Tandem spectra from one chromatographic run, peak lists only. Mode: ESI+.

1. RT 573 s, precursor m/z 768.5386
- moz 376.2600 intensity 0.51
- moz 393.2860 intensity 0.18
- moz 398.2417 intensity 1.00
- moz 582.8607 intensity 0.02

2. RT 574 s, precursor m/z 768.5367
- moz 376.2592 intensity 0.50
- moz 393.2857 intensity 0.17
- moz 398.2412 intensity 1.00
- moz 582.8572 intensity 0.02

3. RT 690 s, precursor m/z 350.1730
- moz 81.0704 intensity 0.05
- moz 124.1124 intensity 0.49
- moz 136.0524 intensity 1.00
- moz 138.0497 intensity 0.19
- moz 350.1727 intensity 0.38

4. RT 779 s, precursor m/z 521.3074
- moz 151.1481 intensity 0.13
- moz 273.1823 intensity 0.26
- moz 307.1594 intensity 0.04
- moz 521.3079 intensity 1.00

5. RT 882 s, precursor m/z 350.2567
- moz 131.0013 intensity 0.46
- moz 231.1424 intensity 0.12
- moz 295.1943 intensity 0.35
- moz 313.2054 intensity 0.25
- moz 331.2151 intensity 0.12
- moz 350.2568 intensity 1.00

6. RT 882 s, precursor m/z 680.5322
- moz 231.1426 intensity 0.09
- moz 350.2578 intensity 0.46
- moz 353.2659 intensity 1.00
- moz 354.2694 intensity 0.16
- moz 359.2624 intensity 0.01
- moz 387.2418 intensity 0.02
- moz 515.3951 intensity 0.20

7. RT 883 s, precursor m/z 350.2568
- moz 71.0848 intensity 0.05
- moz 95.0850 intensity 0.10
- moz 112.0273 intensity 0.24
- moz 131.0010 intensity 0.46
- moz 231.1421 intensity 0.12
- moz 295.1943 intensity 0.37
- moz 331.2175 intensity 0.14
- moz 350.2568 intensity 1.00

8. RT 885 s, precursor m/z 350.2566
- moz 112.0273 intensity 0.21
- moz 131.0007 intensity 0.49
- moz 231.1433 intensity 0.15
- moz 295.1933 intensity 0.38
- moz 350.2560 intensity 1.00

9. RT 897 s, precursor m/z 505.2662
- moz 81.0689 intensity 0.03
- moz 124.1115 intensity 0.25
- moz 136.0518 intensity 1.00
- moz 138.0489 intensity 0.16
- moz 505.2663 intensity 0.30

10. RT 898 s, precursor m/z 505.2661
- moz 81.0691 intensity 0.03
- moz 124.1116 intensity 0.26
- moz 136.0517 intensity 1.00
- moz 138.0489 intensity 0.19
- moz 162.0674 intensity 0.05
- moz 505.2668 intensity 0.32

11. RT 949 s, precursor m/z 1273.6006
- moz 525.1813 intensity 0.03
- moz 581.2432 intensity 0.40
- moz 637.3056 intensity 1.00
- moz 1273.6036 intensity 0.48

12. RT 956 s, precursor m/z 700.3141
- moz 81.0691 intensity 0.04
- moz 95.0852 intensity 0.11
- moz 109.1002 intensity 0.06
- moz 659.2859 intensity 1.00

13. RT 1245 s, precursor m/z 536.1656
- moz 73.0464 intensity 0.33
- moz 147.0656 intensity 0.53
- moz 149.0451 intensity 0.44
- moz 207.0322 intensity 0.09
- moz 221.0849 intensity 0.13
- moz 223.0647 intensity 0.08
- moz 225.0437 intensity 0.09
- moz 239.0954 intensity 0.06
- moz 265.0195 intensity 0.05
- moz 281.0511 intensity 1.00
- moz 299.0620 intensity 0.68
- moz 326.9664 intensity 0.15
- moz 341.0168 intensity 0.07
- moz 344.9767 intensity 0.12
- moz 359.0288 intensity 0.05
- moz 415.0354 intensity 0.09
- moz 503.1068 intensity 0.30
- moz 519.1387 intensity 0.18
- moz 536.1651 intensity 0.14

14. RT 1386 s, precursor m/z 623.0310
- moz 125.9912 intensity 0.17
- moz 331.9544 intensity 0.27
- moz 393.9715 intensity 0.66
- moz 540.0062 intensity 1.00

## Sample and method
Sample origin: Burkholderia multivorans
Acquired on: impact II
Treatment: untreated control
Extract: ethyl acetate
Medium: LB
Time: 48 h
Strain: ATCC17616
Study: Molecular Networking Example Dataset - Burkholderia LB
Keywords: Burkholderia, ornibactin
Repository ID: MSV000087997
